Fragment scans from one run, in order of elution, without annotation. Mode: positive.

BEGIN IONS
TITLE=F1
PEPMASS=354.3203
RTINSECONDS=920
61.011 8
75.027 14
77.006 11
89.041 8
95.017 8
99.062 20
101.041 9
113.078 26
117.073 26
129.074 8
131.089 22
147.084 11
295.283 24
313.292 65
314.294 18
331.304 100
332.304 26
354.317 26
END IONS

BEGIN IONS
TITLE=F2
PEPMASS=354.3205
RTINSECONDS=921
61.011 9
75.027 15
77.005 11
95.016 10
99.063 30
101.042 12
113.078 35
117.074 27
127.094 11
131.089 30
147.085 11
295.282 33
296.286 9
313.292 65
314.294 21
331.303 100
332.305 29
354.319 27
END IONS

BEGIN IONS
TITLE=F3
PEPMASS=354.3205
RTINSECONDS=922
75.026 8
77.006 8
89.042 8
99.062 21
101.041 10
113.079 27
117.074 19
131.090 21
145.106 7
147.082 9
295.281 32
296.283 8
313.293 71
314.295 17
331.302 100
332.305 30
333.306 12
354.317 34
END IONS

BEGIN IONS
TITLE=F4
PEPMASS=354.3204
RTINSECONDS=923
61.011 10
75.026 16
77.005 12
99.063 23
101.043 8
113.078 28
117.073 31
127.094 8
129.073 8
131.089 26
147.084 13
295.283 32
296.286 9
313.292 78
314.296 20
331.302 100
332.307 34
354.319 27
END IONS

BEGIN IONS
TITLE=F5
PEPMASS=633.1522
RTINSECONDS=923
73.048 4
223.066 13
224.065 6
225.061 6
285.011 4
299.063 6
301.059 3
355.069 18
356.068 16
357.069 18
358.065 5
361.026 3
371.102 8
372.102 12
373.099 11
374.099 4
430.089 3
633.150 100
END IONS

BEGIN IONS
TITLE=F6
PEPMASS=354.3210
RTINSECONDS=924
61.012 9
75.027 12
77.006 16
79.021 8
99.062 26
101.041 15
113.079 26
117.073 18
127.095 11
129.073 11
131.089 24
295.281 28
296.286 9
313.292 67
314.295 21
331.302 100
332.305 28
354.318 25
END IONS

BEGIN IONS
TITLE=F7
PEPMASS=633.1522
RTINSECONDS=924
223.066 14
224.064 4
225.063 5
297.077 3
298.083 3
299.063 8
301.058 3
355.072 16
356.071 18
357.068 22
358.073 5
371.099 10
372.102 6
373.098 9
374.099 4
375.081 3
431.087 3
633.149 100
END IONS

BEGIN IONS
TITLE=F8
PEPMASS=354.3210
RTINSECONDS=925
61.012 10
75.026 13
77.006 14
79.021 12
99.062 28
101.042 17
113.078 33
117.073 27
131.088 28
145.105 9
147.084 14
295.279 31
296.284 12
313.292 82
314.293 21
331.302 100
332.306 30
354.321 25
END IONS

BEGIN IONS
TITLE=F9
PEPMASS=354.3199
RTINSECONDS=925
61.012 10
75.026 10
77.006 12
79.021 8
99.062 30
101.041 12
113.078 33
117.073 24
127.093 12
129.073 9
131.089 24
147.084 12
295.282 23
313.292 63
314.295 17
331.303 100
332.305 30
354.319 29
END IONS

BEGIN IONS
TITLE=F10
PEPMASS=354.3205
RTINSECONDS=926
75.027 8
77.005 13
89.042 7
99.062 19
101.041 11
113.078 23
117.073 17
127.094 8
129.073 6
131.089 22
147.084 7
295.282 22
313.292 68
314.293 13
331.302 100
332.305 27
333.304 7
354.318 27
END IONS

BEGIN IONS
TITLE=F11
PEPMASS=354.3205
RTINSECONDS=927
61.010 7
75.027 8
77.006 10
97.046 6
99.063 25
101.041 11
113.078 33
117.073 24
127.094 9
131.088 24
147.084 10
295.281 24
296.285 7
313.292 60
314.295 18
331.302 100
332.304 25
354.317 22
END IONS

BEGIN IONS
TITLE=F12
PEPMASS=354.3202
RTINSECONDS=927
75.026 7
77.006 15
93.036 6
99.062 21
101.041 10
113.078 27
117.073 23
127.094 8
129.075 7
131.088 21
147.083 9
295.282 30
296.282 6
313.292 62
314.294 18
331.302 100
332.303 25
354.318 33
END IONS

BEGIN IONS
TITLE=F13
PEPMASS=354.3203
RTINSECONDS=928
61.012 10
75.027 12
77.005 22
99.063 28
101.042 12
113.078 30
117.073 24
127.095 12
129.073 10
131.088 28
147.084 13
295.280 34
313.292 73
314.295 18
331.301 100
332.303 28
333.308 9
354.318 32
END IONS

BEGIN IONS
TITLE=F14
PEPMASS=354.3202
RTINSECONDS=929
61.011 8
75.026 10
77.006 19
89.042 7
99.063 28
101.042 12
113.078 34
117.073 26
127.093 8
129.073 13
131.088 28
147.083 11
295.281 30
313.292 67
314.295 18
331.302 100
332.304 23
354.317 31
END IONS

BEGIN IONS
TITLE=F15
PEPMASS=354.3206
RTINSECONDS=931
61.012 8
75.026 10
77.006 19
95.017 7
99.062 24
101.042 15
111.062 8
113.078 36
117.073 25
129.074 8
131.089 27
147.083 9
295.281 28
313.292 75
314.292 18
331.302 100
332.305 24
354.318 24
END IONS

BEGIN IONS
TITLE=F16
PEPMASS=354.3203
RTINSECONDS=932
61.012 9
77.006 14
79.021 9
95.016 9
99.063 20
101.042 13
103.057 9
113.078 33
117.073 26
129.073 9
131.090 25
147.085 10
295.281 31
313.292 70
314.293 14
331.303 100
332.304 34
354.317 26
END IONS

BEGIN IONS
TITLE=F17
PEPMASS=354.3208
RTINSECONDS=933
75.026 9
77.005 15
99.063 24
101.042 17
113.078 41
117.073 24
129.072 9
131.089 23
132.091 8
141.110 8
147.084 12
295.281 33
313.291 67
314.294 17
331.302 100
332.306 28
333.305 8
354.317 37
END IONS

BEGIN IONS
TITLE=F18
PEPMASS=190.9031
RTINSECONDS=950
83.085 34
116.953 63
117.958 52
118.967 41
120.070 19
129.020 19
135.046 26
145.954 100
152.948 34
153.092 18
153.958 23
163.967 29
167.073 24
170.087 18
170.178 23
188.082 24
188.111 21
189.111 47
END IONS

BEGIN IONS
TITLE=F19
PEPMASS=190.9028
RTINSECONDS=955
95.054 56
104.950 39
114.094 89
117.957 96
118.949 42
118.965 42
121.971 51
135.046 69
135.967 72
145.956 100
146.104 45
163.965 62
165.960 44
167.076 38
170.919 61
187.099 55
188.106 55
189.115 47
END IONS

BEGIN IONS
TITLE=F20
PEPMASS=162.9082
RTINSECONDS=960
84.941 14
90.975 13
102.949 12
114.957 15
115.961 50
121.033 15
124.087 18
128.950 13
132.963 30
134.066 13
140.977 12
143.960 19
148.962 34
149.021 20
158.968 20
159.154 21
160.096 29
162.907 100
END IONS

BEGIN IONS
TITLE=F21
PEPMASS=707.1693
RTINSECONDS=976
223.064 5
224.065 5
225.063 3
299.064 6
355.070 12
356.070 10
357.067 11
359.030 3
371.100 10
372.100 5
373.100 8
429.093 3
430.092 5
431.084 6
445.121 3
447.113 4
622.025 4
707.170 100
END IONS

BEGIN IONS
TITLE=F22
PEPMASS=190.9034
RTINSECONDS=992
80.955 23
95.048 34
116.950 100
117.959 74
118.965 59
119.975 44
121.967 29
133.935 27
134.969 42
135.045 79
135.115 26
145.956 89
151.094 21
163.965 63
177.056 20
187.060 33
187.096 45
189.113 52
END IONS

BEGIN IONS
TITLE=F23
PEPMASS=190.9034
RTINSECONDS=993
86.109 18
114.093 39
116.950 69
117.958 42
118.970 35
130.965 34
135.046 26
135.970 19
145.955 100
147.093 23
149.929 32
149.953 19
154.966 19
163.964 32
187.096 40
188.118 24
188.127 35
189.134 21
END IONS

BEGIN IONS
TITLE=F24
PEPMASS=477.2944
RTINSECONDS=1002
91.054 2
137.010 2
147.117 4
177.015 2
253.043 39
254.043 4
271.054 2
309.106 59
310.108 14
311.110 2
365.167 100
366.171 31
367.173 5
383.182 4
421.231 19
422.236 4
475.399 3
477.292 2
END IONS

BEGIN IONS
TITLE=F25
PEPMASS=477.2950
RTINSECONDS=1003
121.014 5
137.009 3
147.119 4
171.015 6
223.118 2
253.042 27
254.044 6
271.057 3
309.105 66
309.149 4
310.107 5
365.168 100
366.173 20
367.180 4
383.168 2
421.233 18
422.234 6
475.404 6
END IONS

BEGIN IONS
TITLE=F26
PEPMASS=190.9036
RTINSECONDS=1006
114.090 42
116.950 100
117.957 31
118.951 28
119.956 33
119.977 38
134.964 61
145.952 81
146.958 37
147.952 49
149.061 31
163.968 52
177.052 51
187.097 50
187.112 48
188.118 77
189.111 65
190.904 44
END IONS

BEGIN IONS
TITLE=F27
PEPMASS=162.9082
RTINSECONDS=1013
81.020 64
83.060 34
90.979 70
114.956 89
115.963 62
116.956 48
116.974 92
117.957 41
124.088 95
125.082 38
135.981 34
143.957 39
148.085 37
148.961 33
159.108 38
159.163 32
160.968 49
162.906 100
END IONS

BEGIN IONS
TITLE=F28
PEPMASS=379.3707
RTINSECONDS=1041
71.084 2
99.056 6
190.901 2
191.900 1
195.123 1
213.099 1
301.140 1
324.361 1
358.215 1
367.274 1
375.146 1
375.214 1
375.335 1
376.245 1
377.178 2
377.238 1
377.272 2
379.367 100
END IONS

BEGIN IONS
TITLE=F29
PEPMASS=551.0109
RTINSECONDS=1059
95.010 57
101.073 7
115.963 90
116.969 10
117.960 100
118.958 13
119.955 14
133.087 9
133.979 17
184.956 7
190.901 16
211.055 8
453.986 7
454.985 9
469.388 8
471.983 11
527.999 16
537.008 13
END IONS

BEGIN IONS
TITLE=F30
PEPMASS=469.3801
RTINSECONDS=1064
90.975 3
97.103 2
104.970 2
115.966 2
117.962 3
163.002 2
171.133 1
179.001 2
184.887 1
190.905 6
284.975 1
287.176 29
288.179 5
336.799 2
383.776 1
453.787 3
467.382 3
469.377 100
END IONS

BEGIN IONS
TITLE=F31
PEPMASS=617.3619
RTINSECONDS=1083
99.115 9
149.058 12
163.110 20
205.127 14
219.176 89
220.177 10
259.167 23
260.178 14
311.151 11
336.119 100
337.122 13
338.116 20
353.129 14
369.104 11
519.207 12
614.446 27
615.504 43
615.577 32
END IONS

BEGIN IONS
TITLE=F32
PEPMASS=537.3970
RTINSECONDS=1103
143.016 1
282.279 1
299.304 1
499.273 1
537.395 100
END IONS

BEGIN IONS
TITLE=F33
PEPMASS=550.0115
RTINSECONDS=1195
95.010 5
113.964 9
115.960 80
116.962 5
133.970 29
470.989 4
508.982 16
509.483 4
517.988 5
525.990 4
526.995 100
527.493 24
527.996 15
528.494 4
528.995 5
536.996 4
538.500 18
539.003 7
END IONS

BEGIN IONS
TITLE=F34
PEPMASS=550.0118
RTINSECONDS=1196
113.964 8
115.959 70
116.961 5
133.970 26
470.986 6
508.981 15
509.480 4
509.978 3
517.991 5
525.993 8
526.495 3
526.993 100
527.492 30
527.994 14
528.987 4
538.500 18
539.002 6
539.501 5
END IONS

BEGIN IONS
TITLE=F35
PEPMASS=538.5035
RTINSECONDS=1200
95.009 17
115.960 35
150.971 31
264.877 24
302.821 32
320.830 45
338.846 21
424.470 30
442.489 41
451.491 62
457.094 17
466.759 30
475.108 55
480.483 82
498.495 100
498.998 22
507.496 50
507.987 17
END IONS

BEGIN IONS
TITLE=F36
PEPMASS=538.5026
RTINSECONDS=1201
95.013 21
115.958 9
150.969 8
302.818 11
320.829 9
395.485 20
424.478 18
442.486 26
448.752 9
451.488 24
453.984 8
475.105 12
480.479 23
493.117 7
498.495 100
498.995 16
507.500 43
508.010 8
END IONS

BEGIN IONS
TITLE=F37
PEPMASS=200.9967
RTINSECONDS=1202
115.980 31
128.952 56
134.958 11
135.947 12
141.959 16
153.959 21
155.974 23
156.975 15
158.963 57
159.970 100
160.966 27
162.975 33
176.974 17
177.958 15
177.980 52
178.977 14
180.985 20
182.963 26
END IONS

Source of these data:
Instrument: Maxis II HD Bruker q-TOF
Preparation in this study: Natural product library plate 15 injected at 5 or 10 uL; Bruker Maxis II HD q-TOF, data-dependent MS/MS with varied filtering windows.
Study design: A spectral library dataset of NIH natural products plate 15 acquired with different MS/MS precursor filtering (isolation) windows from 0.5 to 10 Da. The design tests how window width affects acquisition; blanks are included.
Method: filtering window 8 Da
Material: NIH natural products library plate 15
Project: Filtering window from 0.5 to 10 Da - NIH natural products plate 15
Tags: Spectral libraries, Filtering windows, NIH
Accession: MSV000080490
